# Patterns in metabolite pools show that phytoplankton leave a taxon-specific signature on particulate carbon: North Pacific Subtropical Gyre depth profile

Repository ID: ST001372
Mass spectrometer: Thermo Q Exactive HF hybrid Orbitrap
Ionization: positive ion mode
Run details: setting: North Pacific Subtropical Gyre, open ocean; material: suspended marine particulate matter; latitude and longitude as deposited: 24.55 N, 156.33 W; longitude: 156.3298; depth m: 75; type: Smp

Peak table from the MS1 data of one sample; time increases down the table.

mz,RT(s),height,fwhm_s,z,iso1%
244.130,46,2.4e5,2,-,-
158.081,46,2.3e5,3,-,-
288.851,46,2.1e5,3,-,-
233.872,46,2.1e5,7,-,-
159.560,46,2.1e5,7,-,-
157.939,46,1.9e5,8,-,-
176.868,46,1.7e5,7,-,-
476.690,46,1.7e5,2,-,-
174.871,46,1.6e5,8,-,-
223.064,46,1.6e5,5,-,-
318.774,46,1.5e5,7,-,-
222.761,46,1.4e5,7,-,-
222.879,47,6.8e5,10,-,-
292.785,47,5.4e5,7,-,-
280.838,47,4.0e5,10,-,-
111.558,47,3.6e5,3,-,-
255.988,47,3.5e5,9,-,-
120.066,47,3.2e5,5,-,-
352.741,47,3.1e5,8,-,-
290.788,47,3.1e5,7,-,-
114.040,47,3.0e5,3,-,-
362.770,47,3.0e5,3,-,-
190.108,47,2.9e5,4,-,-
234.827,47,2.8e5,8,-,-
246.145,47,2.8e5,3,-,-
248.953,47,2.7e5,7,-,-
145.097,47,2.6e5,4,-,-
370.741,47,2.4e5,4,-,-
101.108,47,2.3e5,3,-,-
358.776,47,2.3e5,3,-,-
420.729,47,2.2e5,2,-,-
277.850,47,2.1e5,7,-,-
102.533,47,2.0e5,5,-,-
219.892,47,2.0e5,7,-,-
296.779,47,1.7e5,6,-,-
247.956,47,1.6e5,7,-,-
354.738,47,1.5e5,7,-,-
394.819,47,1.5e5,8,-,-
159.936,47,1.4e5,6,-,-
306.826,47,1.3e5,2,-,-
398.753,47,1.3e5,2,-,-
166.053,47,7.3e5,3,-,-
152.141,47,7.0e5,2,-,-
215.897,47,3.7e5,7,-,-
282.835,47,2.9e5,10,-,-
173.127,47,2.4e5,2,-,-
183.037,47,2.2e5,7,-,-
308.763,47,2.1e5,6,-,-
290.848,47,2.0e5,8,-,-
145.035,47,1.8e5,4,-,-
163.045,47,1.5e5,3,-,-
188.035,47,1.4e5,2,-,-
490.653,47,1.3e5,2,-,-
270.869,47,1.3e5,7,-,-
302.917,47,1.3e5,7,-,-
113.071,47,6.7e5,7,-,-
219.134,47,4.8e5,2,-,-
217.894,47,4.5e5,7,-,-
114.067,47,4.1e5,2,-,-
294.782,47,3.7e5,7,-,-
350.744,47,3.6e5,8,-,-
153.077,47,3.5e5,2,-,-
150.059,47,3.3e5,2,-,-
268.872,47,2.9e5,8,-,-
212.053,47,2.8e5,1,-,-
273.856,47,2.6e5,7,-,-
231.875,47,2.2e5,7,-,-
232.830,47,2.1e5,8,-,-
304.914,47,2.0e5,6,-,-
348.747,47,1.9e5,6,-,-
410.700,47,1.8e5,6,-,-
236.824,47,1.8e5,7,-,-
408.703,47,1.5e5,6,-,-
191.054,47,1.5e5,2,-,-
406.766,47,1.4e5,2,-,-
338.778,47,1.3e5,1,-,-
434.692,47,1.3e5,3,-,-
229.938,47,1.2e5,4,-,-
163.012,47,1.1e5,5,-,-
262.050,48,7.4e5,10,-,-
97.077,48,7.2e5,5,-,-
186.061,48,6.4e5,4,-,-
129.103,48,6.1e5,4,-,-
114.559,48,5.5e5,8,-,-
177.058,48,4.3e5,2,-,-
260.197,48,3.1e5,2,-,-
198.011,48,3.1e5,9,-,-
233.150,48,2.7e5,2,-,-
91.045,48,2.6e5,3,-,-
126.042,48,2.4e5,7,-,-
128.082,48,2.3e5,3,-,-
296.047,48,2.1e5,3,-,-
149.092,48,1.8e5,4,-,-
243.998,48,1.3e5,1,-,-
399.145,48,7.5e5,1,-,-
200.076,48,5.6e5,1,-,-
156.984,48,5.5e5,7,-,-
101.026,48,5.4e5,18,-,-
128.119,48,5.2e5,8,-,-
208.653,48,5.2e5,2,-,-
260.936,48,5.0e5,7,-,-
262.933,48,4.1e5,7,-,-
176.033,48,4.0e5,3,-,-
275.853,48,3.5e5,7,-,-
122.072,48,3.2e5,2,-,-
260.161,48,2.5e5,3,-,-
188.564,48,2.3e5,5,-,-
186.028,48,2.2e5,6,-,-
156.113,48,2.1e5,5,-,-
321.846,48,1.9e5,3,-,-
175.949,48,1.7e5,8,-,-
178.030,48,1.5e5,2,-,-
174.995,48,1.4e5,6,-,-
119.036,48,1.2e5,13,-,-
200.008,48,1.2e5,2,-,-
392.035,48,7.6e5,2,-,-
166.086,48,6.1e5,2,-,-
237.032,48,5.5e5,2,-,-
145.109,48,4.6e5,2,-,-
181.072,48,4.0e5,8,-,-
234.539,48,3.9e5,2,-,-
200.962,48,3.2e5,8,-,-
146.093,48,3.0e5,3,-,-
454.979,48,2.8e5,1,-,-
449.994,48,2.4e5,1,-,-
100.113,48,2.3e5,2,-,-
443.013,48,2.3e5,2,-,-
266.075,48,2.1e5,2,-,-
421.031,48,2.1e5,2,-,-
438.028,48,2.1e5,1,-,-
173.916,48,1.7e5,7,-,-
116.107,48,1.6e5,5,-,-
411.067,48,1.6e5,1,-,-
208.530,49,3.3e5,2,-,-
206.037,49,2.9e5,2,-,-
126.066,49,2.0e5,2,-,-
214.943,49,1.9e5,7,-,-
185.092,49,1.7e5,2,-,-
416.045,49,1.5e5,1,-,-
138.103,49,1.4e5,6,-,-
204.066,49,7.1e5,2,-,-
186.055,49,6.9e5,2,-,-
129.053,49,6.4e5,6,-,-
202.033,49,5.9e5,2,-,-
246.964,49,4.8e5,2,-,-
244.014,49,4.4e5,2,-,-
243.059,49,3.9e5,2,-,-
224.982,49,2.9e5,2,-,-
304.922,49,2.5e5,2,-,-
341.995,49,2.1e5,3,-,-
300.036,49,2.1e5,1,-,-
306.919,49,2.1e5,2,-,-
260.946,49,2.1e5,1,-,-
339.997,49,2.0e5,4,-,-
169.977,49,1.9e5,7,-,-
246.011,49,1.9e5,2,-,-
282.928,49,1.7e5,1,-,-
97.040,49,1.5e5,2,-,-
262.943,49,1.4e5,1,-,-
322.018,49,1.2e5,2,-,-
338.950,49,1.2e5,1,-,-
223.057,49,5.0e5,2,-,-
191.034,49,3.8e5,2,-,-
228.036,49,3.3e5,2,-,-
184.980,49,3.1e5,2,-,-
209.045,49,3.0e5,1,-,-
127.087,49,2.9e5,7,-,-
162.998,49,2.6e5,2,-,-
198.008,49,1.9e5,1,-,-
254.043,49,1.8e5,2,-,-
200.041,49,1.8e5,2,-,-
239.034,49,1.5e5,2,-,-
242.939,49,1.2e5,1,-,-
199.988,49,2.0e5,4,-,-
221.084,49,1.8e5,2,-,-
142.901,49,9.4e4,4,-,-
193.090,50,1.5e5,2,-,-
137.082,50,1.1e5,3,-,-
96.045,50,4.7e5,2,-,-
94.066,50,2.5e5,8,-,-
123.055,50,2.2e5,3,-,-
180.895,50,1.2e5,7,-,-
294.885,50,8.0e4,2,-,-
103.087,51,6.6e5,6,-,-
119.082,51,4.9e5,8,-,-
140.082,51,4.7e5,6,-,-
278.901,51,3.6e5,10,1,25
180.575,51,3.5e5,8,-,-
100.087,51,3.3e5,8,-,-
142.098,51,3.1e5,5,-,-
115.051,51,2.3e5,7,-,-
112.087,51,1.6e5,6,-,-
182.516,51,1.3e5,3,-,-
193.974,51,1.2e5,3,-,-
313.911,51,1.2e5,16,-,-
167.129,51,1.2e5,3,-,-
218.920,51,1.1e5,4,-,-
213.983,51,1.1e5,3,-,-
239.967,51,9.8e4,6,-,-
126.990,51,9.8e4,20,-,-
201.124,51,9.5e4,2,-,-
289.834,51,9.0e4,2,-,-
284.850,51,8.6e4,4,-,-
468.659,51,8.2e4,3,-,-
323.843,51,8.1e4,4,-,-
292.846,51,7.0e4,3,-,-
110.020,51,6.3e5,7,-,-
109.077,51,2.2e5,7,-,-
144.113,51,1.9e5,7,-,-
222.656,51,1.7e5,3,-,-
236.998,51,1.7e5,3,-,-
261.145,51,1.6e5,3,-,-
244.024,51,1.5e5,4,-,-
158.093,51,1.3e5,3,-,-
297.933,51,1.3e5,7,-,-
135.077,51,1.2e5,4,-,-
194.041,51,1.1e5,3,-,-
166.916,51,1.1e5,4,-,-
167.068,51,9.7e4,2,-,-
202.874,51,9.2e4,3,-,-
223.939,51,9.1e4,4,-,-
170.093,51,8.8e4,2,-,-
300.877,51,8.2e4,3,-,-
338.857,51,8.2e4,3,-,-
248.807,51,7.7e4,3,-,-
264.930,51,7.0e4,2,-,-
124.087,51,6.4e5,6,-,-
98.072,51,6.4e5,4,-,-
251.940,51,5.2e5,8,-,-
186.113,51,3.4e5,5,-,-
215.016,51,3.1e5,4,-,-
174.527,51,2.2e5,4,-,-
180.062,51,1.4e5,6,-,-
139.098,51,1.3e5,3,-,-
288.851,51,1.2e5,12,-,-
354.089,51,1.1e5,5,-,-
257.985,51,1.1e5,3,-,-
187.127,51,1.0e5,4,-,-
166.046,51,1.0e5,4,-,-
338.778,51,9.2e4,3,-,-
332.955,51,8.6e4,3,-,-
264.047,51,8.0e4,3,-,-
170.041,51,7.8e4,2,-,-
202.960,51,7.2e4,3,-,-
228.924,52,2.5e5,20,-,-
391.033,52,1.7e5,3,-,-
177.996,52,1.2e5,18,-,-
298.880,52,1.2e5,10,-,-
396.816,52,1.1e5,4,-,-
398.753,52,1.1e5,4,-,-
338.960,52,1.1e5,2,-,-
161.092,52,9.7e4,2,-,-
237.021,52,8.9e4,4,-,-
306.826,52,8.7e4,3,-,-
231.108,52,8.4e4,2,-,-
229.938,52,7.7e4,2,-,-
228.233,52,7.2e4,3,-,-
163.019,52,1.3e5,3,-,-
418.731,52,9.6e4,3,-,-
490.653,52,9.0e4,3,-,-
382.853,52,8.2e4,1,-,-
128.071,52,8.0e4,4,-,-
369.051,52,2.3e5,3,-,-
168.088,52,2.1e5,2,-,-
168.102,52,1.6e5,5,-,-
189.124,52,9.7e4,3,-,-
364.066,52,8.8e4,2,-,-
226.992,52,8.4e4,5,-,-
413.015,52,7.6e4,2,-,-
168.565,53,4.1e5,19,-,-
144.605,53,2.8e5,2,-,-
119.988,53,1.1e5,10,-,-
125.096,53,9.1e4,5,-,-
199.170,53,1.9e5,79,-,-
148.028,53,1.8e5,5,-,-
147.031,53,1.3e5,9,-,-
111.117,53,1.0e5,14,-,-
270.929,53,9.5e4,3,-,-
249.946,53,7.3e4,2,-,-
212.074,53,4.5e5,138,-,-
102.971,53,4.0e5,5,-,-
136.001,53,3.8e5,8,-,-
195.025,53,3.8e5,3,-,-
156.949,53,2.7e5,3,-,-
134.967,53,2.0e5,4,-,-
109.102,53,1.4e5,163,-,-
221.942,53,1.1e5,7,-,-
150.028,53,1.1e5,3,-,-
185.154,53,8.2e4,2,-,-
118.069,53,7.7e4,2,-,-
239.034,53,7.6e4,3,-,-
129.091,53,6.6e4,1,-,-
235.170,53,6.5e4,2,-,-
448.351,53,6.0e4,1,-,-
228.098,54,5.8e5,1,-,-
105.004,54,5.0e5,2,-,-
189.074,54,4.1e5,2,-,-
117.991,54,3.1e5,16,-,-
219.048,54,2.9e5,3,-,-
250.080,54,2.7e5,1,-,-
150.078,54,2.4e5,1,-,-
156.014,54,1.7e5,5,-,-
177.058,54,1.7e5,1,-,-
97.065,54,1.5e5,164,-,-
159.011,54,1.4e5,6,-,-
186.185,54,1.1e5,14,-,-
123.014,54,1.0e5,2,-,-
174.025,54,1.0e5,4,-,-
248.051,54,9.6e4,1,-,-
91.055,54,9.0e4,2,-,-
101.097,54,8.5e4,2,-,-
161.096,54,7.2e4,3,-,-
109.029,54,6.7e4,2,-,-
111.081,54,6.2e4,2,-,-
125.060,54,6.1e4,2,-,-
133.099,54,6.9e5,2,-,-
102.128,54,6.9e5,2,-,-
307.084,54,6.8e5,2,-,-
172.133,54,6.0e5,2,-,-
332.076,54,4.5e5,1,-,-
172.088,54,3.6e5,1,-,-
208.635,54,2.3e5,3,-,-
99.045,54,1.6e5,3,-,-
188.023,54,1.4e5,1,-,-
269.161,54,1.2e5,1,-,-
99.081,54,1.0e5,38,-,-
130.050,54,6.8e5,2,-,-
183.077,54,6.3e5,1,-,-
182.118,54,4.8e5,2,-,-
110.061,54,2.6e5,2,-,-
206.076,54,2.5e5,2,-,-
123.055,54,2.3e5,4,-,-
180.124,54,1.9e5,2,-,-
212.128,54,1.6e5,2,-,-
201.639,54,1.5e5,1,-,-
173.116,54,1.4e5,2,-,-
220.155,54,1.4e5,1,-,-
218.139,54,1.2e5,3,-,-
230.150,54,1.1e5,2,-,-
112.539,54,1.1e5,2,-,-
123.117,54,8.2e4,2,-,-
91.051,54,7.2e4,6,-,-
194.632,54,6.6e4,2,-,-
184.133,55,4.8e5,2,-,-
180.136,55,3.3e5,2,-,-
126.067,55,3.1e5,2,-,-
163.123,55,3.0e5,2,-,-
305.121,55,2.5e5,1,-,-
239.052,55,2.1e5,1,-,-
188.121,55,1.6e5,2,-,-
287.136,55,1.4e5,1,-,-
202.180,55,6.3e5,2,-,-
204.160,55,3.5e5,2,-,-
137.059,55,2.7e5,2,-,-
221.084,55,2.5e5,2,-,-
168.059,55,1.3e5,1,-,-
127.033,55,1.1e5,1,-,-
116.053,55,9.5e4,2,-,-
231.084,55,5.5e5,4,-,-
288.203,55,4.3e5,3,-,-
98.061,55,2.0e5,4,-,-
195.129,55,1.4e5,2,-,-
253.111,55,1.1e5,1,-,-
348.807,55,7.0e4,5,-,-
189.053,55,4.5e5,2,-,-
196.155,55,4.1e5,2,-,-
169.036,55,3.3e5,2,-,-
220.032,55,3.1e5,2,-,-
325.089,55,3.1e5,2,-,-
232.061,55,2.3e5,2,-,-
154.072,55,1.8e5,2,-,-
135.030,55,1.6e5,1,-,-
134.081,55,1.4e5,5,-,-
167.023,55,1.4e5,1,-,-
186.055,55,1.1e5,1,-,-
129.988,55,1.1e5,28,-,-
147.594,55,1.0e5,2,-,-
228.036,55,7.9e4,1,-,-
153.041,56,7.1e5,2,-,-
177.051,56,4.5e5,3,-,-
224.078,56,4.5e5,2,-,-
190.013,56,3.6e5,2,-,-
261.058,56,3.4e5,2,-,-
107.550,56,3.0e5,1,-,-
227.082,56,2.9e5,2,-,-
219.072,56,2.5e5,1,-,-
260.161,56,2.5e5,3,-,-
189.005,56,2.0e5,2,-,-
231.998,56,1.8e5,1,-,-
186.149,56,1.6e5,2,-,-
204.066,56,1.3e5,2,-,-
223.057,56,1.2e5,2,-,-
269.959,56,1.1e5,1,-,-
168.123,56,1.0e5,2,-,-
113.035,56,9.6e4,1,-,-
290.867,56,8.8e4,12,-,-
280.674,56,8.5e4,2,-,-
209.127,56,7.8e4,2,-,-
198.149,56,1.3e5,3,-,-
219.892,56,1.1e5,14,-,-
